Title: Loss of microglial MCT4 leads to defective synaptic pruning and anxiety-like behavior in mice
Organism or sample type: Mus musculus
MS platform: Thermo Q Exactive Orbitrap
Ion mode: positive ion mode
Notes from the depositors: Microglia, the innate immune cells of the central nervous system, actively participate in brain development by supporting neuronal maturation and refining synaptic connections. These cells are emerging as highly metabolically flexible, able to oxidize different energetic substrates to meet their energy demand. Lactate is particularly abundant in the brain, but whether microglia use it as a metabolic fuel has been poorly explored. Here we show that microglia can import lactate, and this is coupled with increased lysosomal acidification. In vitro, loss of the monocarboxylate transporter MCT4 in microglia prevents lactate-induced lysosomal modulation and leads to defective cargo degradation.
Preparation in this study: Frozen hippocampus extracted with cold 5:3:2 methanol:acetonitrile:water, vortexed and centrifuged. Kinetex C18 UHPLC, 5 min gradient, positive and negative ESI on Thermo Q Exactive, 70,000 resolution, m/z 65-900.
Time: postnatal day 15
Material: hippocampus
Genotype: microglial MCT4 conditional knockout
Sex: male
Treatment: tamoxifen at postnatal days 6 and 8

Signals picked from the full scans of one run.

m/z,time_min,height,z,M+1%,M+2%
98.995,1.01,5.4e4,-,-,-
130.978,1.01,4.2e4,-,-,-
100.112,1.01,3.5e4,-,-,-
110.017,1.02,2.0e5,-,-,-
175.048,1.02,1.6e5,-,-,-
173.078,1.02,1.4e5,-,-,-
182.978,1.02,8.2e4,-,-,-
142.034,1.02,7.4e4,-,-,-
151.097,1.02,4.4e4,-,-,-
165.983,1.02,4.3e4,-,-,-
195.138,1.02,4.0e4,-,-,-
158.973,1.02,4.0e4,-,-,-
91.524,1.03,1.4e5,-,-,-
209.974,1.03,4.8e4,-,-,-
111.537,1.03,4.5e4,-,-,-
214.443,1.03,4.1e4,-,-,-
166.991,1.03,3.9e4,-,-,-
110.017,1.04,1.7e5,-,-,-
110.017,1.04,1.6e5,-,-,-
111.023,1.04,1.0e5,-,-,-
101.509,1.04,4.7e4,-,-,-
322.107,1.04,3.9e4,-,-,-
277.103,1.04,3.4e4,-,-,-
218.139,1.04,2.1e5,-,-,-
183.982,1.04,4.1e4,-,-,-
94.521,1.04,3.6e4,-,-,-
142.978,1.05,4.0e4,-,-,-
68.993,1.05,3.5e5,-,-,-
162.059,1.05,1.2e5,-,-,-
193.974,1.05,1.1e5,-,-,-
154.486,1.05,8.0e4,-,-,-
210.933,1.05,5.3e4,-,-,-
305.899,1.05,5.0e4,-,-,-
164.136,1.05,3.5e4,-,-,-
168.016,1.06,2.8e5,-,-,-
99.055,1.06,7.7e4,-,-,-
159.006,1.06,6.3e4,-,-,-
201.991,1.06,5.8e4,-,-,-
200.985,1.06,5.2e4,-,-,-
157.029,1.06,4.8e4,-,-,-
119.014,1.06,4.0e4,-,-,-
128.046,1.06,3.8e4,-,-,-
236.995,1.06,3.7e4,-,-,-
170.961,1.06,3.5e4,-,-,-
608.088,1.06,3.4e4,-,-,-
339.860,1.06,3.4e4,-,-,-
217.105,1.06,3.0e4,-,-,-
99.012,1.06,4.0e5,-,-,-
262.165,1.06,7.4e4,-,-,-
143.959,1.06,3.5e4,-,-,-
111.055,1.06,3.1e4,-,-,-
173.117,1.06,3.0e4,-,-,-
269.284,1.06,3.0e4,-,-,-
135.992,1.07,7.2e4,-,-,-
172.153,1.07,4.1e4,-,-,-
115.979,1.07,3.8e4,-,-,-
115.964,1.08,3.0e5,-,-,-
72.937,1.08,2.6e5,-,-,-
133.975,1.08,8.8e4,-,-,-
119.037,1.08,7.9e4,-,-,-
193.989,1.08,7.3e4,-,-,-
124.544,1.08,6.2e4,-,-,-
264.990,1.08,5.0e4,-,-,-
245.945,1.08,4.5e4,-,-,-
98.517,1.08,4.4e4,-,-,-
225.996,1.08,4.3e4,-,-,-
391.284,1.08,4.3e4,-,-,-
153.033,1.08,3.8e4,-,-,-
211.039,1.08,3.6e4,-,-,-
167.977,1.08,3.6e4,-,-,-
189.980,1.08,3.0e4,-,-,-
154.984,1.08,2.0e5,-,-,-
73.532,1.08,8.0e4,-,-,-
82.019,1.08,7.0e4,-,-,-
128.071,1.08,5.5e4,-,-,-
280.962,1.08,4.5e4,-,-,-
284.993,1.08,4.5e4,-,-,-
168.963,1.08,4.0e4,-,-,-
196.039,1.08,3.9e4,-,-,-
90.523,1.09,1.1e5,-,-,-
111.023,1.09,1.0e5,-,-,-
121.101,1.09,3.8e4,-,-,-
106.029,1.09,5.9e4,-,-,-
93.015,1.09,3.7e4,-,-,-
254.949,1.09,3.2e4,-,-,-
110.023,1.10,1.9e5,-,-,-
103.032,1.10,1.7e5,-,-,-
141.953,1.10,4.2e4,-,-,-
151.006,1.10,3.8e4,-,-,-
68.993,1.10,3.7e5,-,-,-
181.993,1.10,7.3e4,-,-,-
83.536,1.10,6.6e4,-,-,-
112.520,1.10,3.9e4,-,-,-
164.008,1.10,3.2e4,-,-,-
132.066,1.10,2.7e4,-,-,-
82.519,1.11,4.2e4,-,-,-
110.009,1.11,3.6e4,-,-,-
182.996,1.11,3.4e4,-,-,-
133.975,1.11,9.2e4,-,-,-
85.065,1.11,6.0e4,-,-,-
98.016,1.12,1.1e5,-,-,-
608.089,1.13,4.7e4,-,-,-
189.477,1.13,4.6e4,-,-,-
97.534,1.13,3.9e4,-,-,-
151.938,1.13,3.9e4,-,-,-
200.526,1.13,4.5e4,-,-,-
135.970,1.13,4.4e4,-,-,-
180.045,1.14,1.1e5,-,-,-
164.930,1.14,8.3e4,-,-,-
154.967,1.14,7.6e4,-,-,-
145.035,1.14,7.5e4,-,-,-
141.051,1.14,6.0e4,-,-,-
164.067,1.14,5.1e4,-,-,-
138.991,1.14,4.4e4,-,-,-
355.876,1.14,4.4e4,-,-,-
296.971,1.14,4.3e4,-,-,-
123.117,1.14,3.3e4,-,-,-
195.138,1.14,3.1e4,-,-,-
194.118,1.14,4.1e5,1,16,-
88.509,1.14,3.4e5,-,-,-
154.996,1.14,1.7e5,-,-,-
103.054,1.14,6.4e4,-,-,-
323.888,1.14,6.1e4,-,-,-
275.960,1.14,5.7e4,-,-,-
112.519,1.14,5.4e4,-,-,-
126.956,1.14,5.4e4,-,-,-
107.517,1.14,5.0e4,-,-,-
125.964,1.14,5.0e4,-,-,-
211.132,1.14,4.5e4,-,-,-
147.990,1.14,3.9e4,-,-,-
82.014,1.14,3.3e4,-,-,-
139.999,1.14,3.0e4,-,-,-
92.522,1.15,3.3e5,-,-,-
83.517,1.15,1.1e5,-,-,-
154.999,1.15,7.8e4,-,-,-
118.032,1.15,4.1e4,-,-,-
180.160,1.15,3.6e4,-,-,-
241.216,1.15,3.0e4,-,-,-
127.972,1.15,2.9e4,-,-,-
68.993,1.16,3.6e5,-,-,-
102.037,1.16,1.6e5,-,-,-
103.037,1.16,9.9e4,-,-,-
102.533,1.16,3.3e5,-,-,-
100.112,1.16,4.8e4,-,-,-
140.952,1.16,3.5e4,-,-,-
98.014,1.17,2.9e5,-,-,-
111.541,1.18,2.6e5,-,-,-
130.534,1.18,1.6e5,-,-,-
98.509,1.18,1.5e5,-,-,-
131.978,1.18,4.6e4,-,-,-
154.984,1.18,1.9e5,-,-,-
94.546,1.18,1.0e5,-,-,-
103.532,1.18,4.7e4,-,-,-
197.993,1.18,3.9e4,-,-,-
110.024,1.19,2.5e5,-,-,-
154.997,1.19,2.1e5,-,-,-
154.985,1.19,1.8e5,-,-,-
90.529,1.19,1.1e5,-,-,-
150.996,1.19,5.0e4,-,-,-
127.050,1.19,4.2e4,-,-,-
130.008,1.19,7.5e5,-,-,-
128.951,1.19,7.2e5,-,-,-
196.017,1.19,6.2e5,-,-,-
123.041,1.19,3.3e5,-,-,-
126.972,1.19,2.8e5,-,-,-
367.150,1.19,2.4e5,1,20,-
312.943,1.19,2.1e5,-,-,-
180.471,1.19,8.7e4,-,-,-
113.036,1.19,7.2e4,-,-,-
104.532,1.19,6.1e4,-,-,-
181.015,1.19,5.9e4,-,-,-
255.232,1.19,5.9e4,-,-,-
77.043,1.19,5.0e4,-,-,-
112.519,1.19,4.9e4,-,-,-
120.015,1.19,4.3e4,-,-,-
169.122,1.19,4.2e4,-,-,-
236.995,1.19,3.9e4,-,-,-
170.961,1.19,3.8e4,-,-,-
152.057,1.19,3.5e4,-,-,-
152.036,1.19,3.2e4,-,-,-
155.071,1.19,3.0e4,-,-,-
355.983,1.19,2.7e4,-,-,-
176.014,1.20,2.8e5,-,-,-
171.035,1.20,2.6e5,-,-,-
123.049,1.20,2.4e5,-,-,-
199.030,1.20,1.9e5,-,-,-
209.946,1.20,1.7e5,-,-,-
95.044,1.20,1.4e5,-,-,-
247.943,1.20,1.4e5,-,-,-
185.024,1.20,1.3e5,-,-,-
162.998,1.20,1.3e5,-,-,-
182.977,1.20,1.1e5,-,-,-
213.983,1.20,1.1e5,-,-,-
261.917,1.20,9.0e4,-,-,-
133.975,1.20,8.2e4,-,-,-
217.105,1.20,6.1e4,-,-,-
173.001,1.20,5.1e4,-,-,-
366.865,1.20,4.5e4,-,-,-
172.019,1.20,4.2e4,-,-,-
225.016,1.20,4.1e4,-,-,-
